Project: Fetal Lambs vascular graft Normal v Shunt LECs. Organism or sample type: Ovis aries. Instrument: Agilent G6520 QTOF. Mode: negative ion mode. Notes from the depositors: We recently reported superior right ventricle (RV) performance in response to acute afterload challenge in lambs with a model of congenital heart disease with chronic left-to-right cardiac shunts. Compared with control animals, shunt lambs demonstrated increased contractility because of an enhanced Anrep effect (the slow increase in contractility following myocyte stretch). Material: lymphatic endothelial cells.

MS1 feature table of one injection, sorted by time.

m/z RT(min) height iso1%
419.824 10.18 3.7e3 -
250.835 10.18 3.5e3 -
477.785 10.18 3.2e3 -
363.865 10.18 3.0e3 -
301.911 10.18 2.4e3 -
245.951 10.18 2.4e3 -
479.780 10.18 2.3e3 -
303.909 10.18 2.1e3 -
320.858 10.18 1.9e3 -
265.933 10.20 3.5e3 -
276.833 10.20 2.7e3 -
267.933 10.20 2.4e3 -
287.143 10.20 1.5e3 -
127.870 10.22 3.8e3 -
243.954 10.22 3.2e3 -
209.974 10.22 2.1e3 -
189.036 10.22 1.7e3 -
266.962 10.23 3.7e3 -
286.091 10.23 3.3e3 -
104.954 10.23 3.0e3 -
369.127 10.23 3.0e3 -
184.959 10.23 2.2e3 -
335.985 10.23 2.2e3 -
252.948 10.23 2.1e3 -
338.936 10.23 1.5e3 -
454.928 10.23 1.5e3 -
348.965 10.25 5.0e3 -
218.005 10.25 4.8e3 -
866.007 10.25 4.3e3 -
346.016 10.25 3.2e3 -
498.955 10.25 3.0e3 -
417.988 10.25 3.0e3 -
194.990 10.25 2.9e3 -
499.990 10.25 2.5e3 -
372.926 10.25 1.9e3 -
414.000 10.25 1.7e3 -
496.002 10.25 1.5e3 -
449.999 10.25 1.4e3 -
428.017 10.27 5.1e3 -
430.968 10.27 4.5e3 -
300.008 10.27 4.3e3 -
278.025 10.27 3.9e3 -
510.018 10.27 3.7e3 -
300.105 10.27 3.6e3 -
581.988 10.27 2.4e3 -
674.010 10.27 2.1e3 -
382.108 10.27 2.1e3 -
511.038 10.27 2.1e3 -
662.950 10.27 1.9e3 -
419.986 10.27 1.7e3 -
443.058 10.28 3.7e3 -
512.972 10.28 3.7e3 -
361.058 10.28 3.5e3 -
464.013 10.28 2.9e3 -
514.001 10.28 2.8e3 -
349.998 10.28 2.8e3 -
382.010 10.28 2.6e3 -
672.969 10.28 2.3e3 -
580.956 10.28 2.1e3 -
755.999 10.28 1.9e3 -
417.036 10.28 1.7e3 -
453.983 10.28 1.5e3 -
383.034 10.28 1.4e3 -
213.890 10.28 1.4e3 -
396.026 10.30 4.6e3 -
688.033 10.30 4.3e3 -
432.000 10.30 3.4e3 -
198.975 10.30 3.1e3 -
525.059 10.30 2.9e3 -
607.055 10.30 2.5e3 -
546.016 10.30 2.2e3 -
282.977 10.30 1.6e3 -
514.975 10.30 1.5e3 -
596.972 10.30 1.4e3 -
989.927 10.30 1.3e3 -
644.006 10.32 3.2e3 -
308.098 10.32 2.4e3 -
629.996 10.32 2.2e3 -
446.982 10.32 1.9e3 -
583.992 10.32 1.8e3 -
677.997 10.32 1.7e3 -
528.982 10.32 1.7e3 -
444.084 10.32 1.6e3 -
484.991 10.32 1.5e3 -
851.999 10.32 1.4e3 -
663.985 10.32 1.4e3 -
280.978 10.33 4.2e3 -
594.973 10.33 3.1e3 -
711.992 10.33 2.9e3 -
770.025 10.33 2.7e3 -
690.981 10.33 2.6e3 -
375.040 10.33 2.3e3 -
386.943 10.33 2.3e3 -
304.940 10.33 2.0e3 -
480.000 10.33 2.0e3 -
697.982 10.33 1.8e3 -
651.977 10.33 1.7e3 -
932.944 10.33 1.6e3 -
853.955 10.33 1.5e3 -
478.029 10.35 4.4e3 -
726.004 10.35 3.1e3 -
560.031 10.35 2.9e3 -
562.000 10.35 2.6e3 -
772.970 10.35 1.8e3 -
282.974 10.35 1.5e3 -
1031.956 10.35 1.4e3 -
908.938 10.35 1.3e3 -
444.984 10.37 5.2e3 -
526.987 10.37 4.2e3 -
608.986 10.37 3.5e3 -
946.951 10.37 2.1e3 65
576.992 10.37 1.9e3 -
665.991 10.37 1.8e3 -
960.971 10.37 1.7e3 -
678.961 10.37 1.4e3 -
610.978 10.37 1.3e3 -
222.936 10.37 1.3e3 -
702.045 10.38 5.0e3 -
457.044 10.38 3.1e3 -
807.998 10.38 3.1e3 -
676.973 10.38 2.8e3 -
364.980 10.38 2.7e3 -
793.981 10.38 2.2e3 -
242.966 10.38 1.9e3 -
320.977 10.38 1.9e3 -
586.956 10.38 1.8e3 -
691.977 10.38 1.6e3 -
176.046 10.38 1.4e3 -
840.956 10.40 1.8e3 -
217.006 10.40 1.8e3 -
880.981 10.40 1.6e3 -
861.974 10.40 1.6e3 -
866.965 10.40 1.6e3 -
913.953 10.40 1.6e3 -
1028.953 10.42 1.7e3 -
388.953 10.42 1.4e3 -
780.001 10.43 1.9e3 -
880.990 10.43 1.8e3 -
634.942 10.43 1.5e3 -
899.940 10.43 1.4e3 -
690.984 10.45 2.8e3 -
856.950 10.47 1.9e3 -
836.961 10.47 1.7e3 56
798.949 10.47 1.4e3 -
308.101 10.47 1.4e3 -
1072.914 10.47 1.3e3 -
1008.965 10.48 2.3e3 -
784.957 10.48 1.7e3 -
854.950 10.48 1.6e3 -
992.933 10.48 1.5e3 -
1004.949 10.48 1.4e3 -
307.027 10.48 1.4e3 -
985.004 10.50 4.1e3 -
672.983 10.50 2.8e3 -
561.988 10.50 1.9e3 -
553.019 10.50 1.8e3 -
772.962 10.50 1.8e3 -
219.855 10.50 1.5e3 -
1086.930 10.50 1.4e3 -
962.936 10.50 1.4e3 -
918.953 10.50 1.3e3 -
797.032 10.52 5.0e3 -
889.993 10.52 2.4e3 -
1040.009 10.52 2.0e3 -
765.974 10.52 1.8e3 -
1158.943 10.52 1.6e3 -
1090.957 10.52 1.5e3 -
726.947 10.52 1.4e3 -
606.006 10.53 2.6e3 -
1030.009 10.53 2.5e3 -
832.957 10.53 2.4e3 -
754.972 10.53 2.2e3 -
794.953 10.53 1.8e3 -
960.978 10.53 1.6e3 -
840.947 10.53 1.6e3 -
1020.939 10.53 1.6e3 -
692.951 10.53 1.4e3 -
1096.923 10.53 1.4e3 -
198.040 10.53 1.3e3 -
1042.957 10.53 1.3e3 -
658.986 10.55 2.0e3 -
176.051 10.55 2.0e3 -
1024.953 10.55 1.9e3 -
221.852 10.55 1.6e3 -
789.947 10.55 1.4e3 -
860.974 10.57 3.7e3 -
1052.986 10.57 3.6e3 -
143.021 10.57 3.4e3 -
1034.952 10.57 2.0e3 59
763.955 10.57 1.9e3 -
1048.937 10.57 1.8e3 -
857.954 10.57 1.8e3 -
818.943 10.57 1.7e3 -
1014.942 10.57 1.6e3 -
784.004 10.57 1.6e3 -
822.950 10.57 1.4e3 -
661.966 10.57 1.3e3 -
577.003 10.58 3.6e3 -
926.965 10.58 3.1e3 -
1134.979 10.58 2.3e3 -
471.019 10.58 1.9e3 -
1086.919 10.58 1.6e3 -
903.003 10.60 4.7e3 -
1038.969 10.60 3.2e3 -
1076.948 10.60 2.2e3 -
946.982 10.60 1.8e3 -
1006.940 10.60 1.7e3 -
914.943 10.60 1.5e3 71
711.967 10.60 1.3e3 -
1032.929 10.60 1.3e3 -
970.988 10.62 5.1e3 35
143.107 10.62 1.8e3 -
932.963 10.62 1.8e3 -
688.006 10.62 1.6e3 -
1144.927 10.62 1.6e3 -
869.936 10.62 1.5e3 -
620.985 10.62 1.5e3 -
985.985 10.62 1.4e3 -
1110.939 10.62 1.4e3 -
874.969 10.63 4.5e3 -
846.970 10.63 3.2e3 48
739.996 10.63 2.4e3 -
928.955 10.63 1.7e3 -
1004.934 10.63 1.5e3 -
695.960 10.63 1.4e3 -
826.949 10.63 1.4e3 -
273.629 10.65 2.4e3 -
850.982 10.65 2.2e3 -
927.955 10.65 1.7e3 -
702.974 10.65 1.6e3 -
912.952 10.67 4.6e3 -
398.985 10.67 2.3e3 -
760.947 10.67 2.0e3 63
804.937 10.67 1.6e3 -
777.958 10.67 1.4e3 -
591.010 10.68 4.8e3 -
207.068 10.68 3.4e3 -
768.997 10.68 3.4e3 -
942.957 10.68 2.5e3 -
903.987 10.68 1.7e3 -
171.137 10.68 1.6e3 -
744.951 10.68 1.5e3 -
939.944 10.68 1.5e3 -
828.943 10.68 1.5e3 -
375.014 10.68 1.3e3 -
792.969 10.70 4.7e3 31
672.988 10.70 3.2e3 -
1040.021 10.70 2.1e3 -
1067.009 10.70 2.1e3 -
640.945 10.70 1.7e3 -
1106.946 10.70 1.5e3 -
978.955 10.70 1.4e3 -
886.935 10.70 1.4e3 -
736.949 10.72 2.3e3 -
1120.960 10.72 2.1e3 -
726.961 10.72 1.4e3 -
1010.962 10.72 1.4e3 -
654.957 10.73 2.3e3 -
1062.938 10.73 2.2e3 -
871.945 10.73 1.6e3 -
808.965 10.73 1.5e3 -
562.987 10.73 1.4e3 -
778.981 10.75 4.6e3 -
994.952 10.75 3.2e3 -
818.946 10.75 2.0e3 -
770.950 10.75 1.5e3 -
826.937 10.75 1.4e3 -
968.958 10.75 1.4e3 -
889.979 10.77 2.0e3 -
504.972 10.77 1.7e3 -
676.965 10.77 1.7e3 -
823.951 10.77 1.4e3 -
951.940 10.77 1.4e3 -
852.934 10.77 1.4e3 -
169.011 10.77 1.3e3 -
780.959 10.77 1.3e3 -
764.973 10.78 4.5e3 -
657.997 10.78 2.3e3 -
1100.922 10.78 1.6e3 -
894.913 10.78 1.5e3 -
880.981 10.78 1.5e3 -
688.960 10.78 1.4e3 -
898.937 10.80 3.5e3 -
128.004 10.80 3.3e3 -
938.942 10.80 2.2e3 -
60.017 10.80 2.1e3 -
831.949 10.80 1.8e3 -
1004.912 10.80 1.8e3 -
1010.946 10.80 1.4e3 -
1058.916 10.80 1.4e3 -
1154.912 10.80 1.4e3 -
844.963 10.82 4.1e3 -
924.941 10.82 2.1e3 -
681.955 10.82 1.8e3 -
1106.933 10.82 1.4e3 -
678.946 10.82 1.4e3 -
662.946 10.82 1.3e3 -
628.967 10.83 5.0e3 24
856.944 10.83 2.7e3 -
952.936 10.83 2.5e3 -
324.094 10.83 2.3e3 -
1010.004 10.83 1.8e3 -
950.929 10.83 1.8e3 68
221.022 10.85 4.3e3 -
870.938 10.85 3.3e3 -
760.936 10.85 1.6e3 -
1116.916 10.85 1.4e3 -
804.942 10.85 1.4e3 -
783.013 10.87 4.5e3 -
692.937 10.87 1.6e3 -
784.946 10.87 1.5e3 -
876.952 10.87 1.5e3 -
1072.925 10.87 1.5e3 -
1134.969 10.87 1.4e3 -
411.991 10.88 2.5e3 -
725.986 10.88 2.2e3 -
683.971 10.88 1.7e3 -
707.943 10.88 1.6e3 -
786.926 10.88 1.6e3 -
1006.942 10.88 1.5e3 -
913.946 10.88 1.5e3 -
1090.946 10.88 1.4e3 -
762.961 10.90 4.4e3 -
750.960 10.90 3.0e3 -
990.913 10.90 1.9e3 -
354.960 10.90 1.9e3 -
615.988 10.90 1.7e3 -
754.960 10.90 1.7e3 -
270.941 10.90 1.4e3 -
740.955 10.90 1.3e3 -
706.952 10.92 2.6e3 -
845.960 10.92 1.9e3 -
910.930 10.92 1.7e3 -
1018.925 10.92 1.7e3 -
640.946 10.92 1.6e3 -
903.961 10.92 1.5e3 -
1110.916 10.92 1.3e3 -
884.944 10.93 3.4e3 35
135.030 10.93 3.0e3 -
217.005 10.93 2.3e3 -
620.017 10.93 2.1e3 -
667.947 10.93 1.7e3 -
690.946 10.93 1.5e3 -
599.957 10.93 1.4e3 -
729.954 10.93 1.4e3 -
575.997 10.95 2.4e3 -
739.984 10.95 2.1e3 -
708.945 10.95 1.5e3 -
936.916 10.97 2.4e3 -
1024.945 10.97 1.6e3 -
201.025 10.97 1.5e3 -
601.971 10.97 1.5e3 -
794.934 10.97 1.4e3 -
922.928 10.98 2.1e3 -
681.958 10.98 2.1e3 -
428.022 10.98 2.0e3 -
674.953 10.98 1.7e3 -
894.915 10.98 1.6e3 -
751.952 10.98 1.5e3 -
647.954 10.98 1.5e3 -
702.960 10.98 1.4e3 -
654.951 11.00 2.9e3 -
840.928 11.00 1.8e3 -
428.025 11.00 1.6e3 -
1072.900 11.00 1.5e3 -
914.948 11.00 1.4e3 -
787.933 11.00 1.4e3 -
749.947 11.02 1.7e3 -
479.979 11.02 1.5e3 -
1058.901 11.02 1.5e3 -
864.982 11.03 1.9e3 -
722.945 11.03 1.5e3 -
672.983 11.05 2.2e3 -
908.925 11.05 2.0e3 -
760.932 11.05 1.9e3 -
789.944 11.05 1.7e3 -
924.927 11.05 1.7e3 66
900.928 11.05 1.5e3 -
748.946 11.07 5.3e3 -
680.958 11.07 4.9e3 -
816.936 11.07 3.8e3 -
812.907 11.07 1.8e3 -
826.922 11.07 1.7e3 -
1038.954 11.07 1.7e3 -
758.930 11.07 1.6e3 -
744.925 11.07 1.3e3 -
716.038 11.08 1.5e3 -
1024.931 11.08 1.4e3 -
59.084 11.08 1.4e3 -
978.936 11.08 1.4e3 -
741.937 11.08 1.3e3 -
842.934 11.10 2.1e3 -
1062.925 11.10 1.8e3 -
868.925 11.10 1.8e3 -
674.947 11.10 1.4e3 -
775.939 11.12 1.8e3 -
690.926 11.12 1.7e3 -
192.999 11.12 1.4e3 -
546.964 11.13 4.8e3 -
958.959 11.13 2.2e3 -
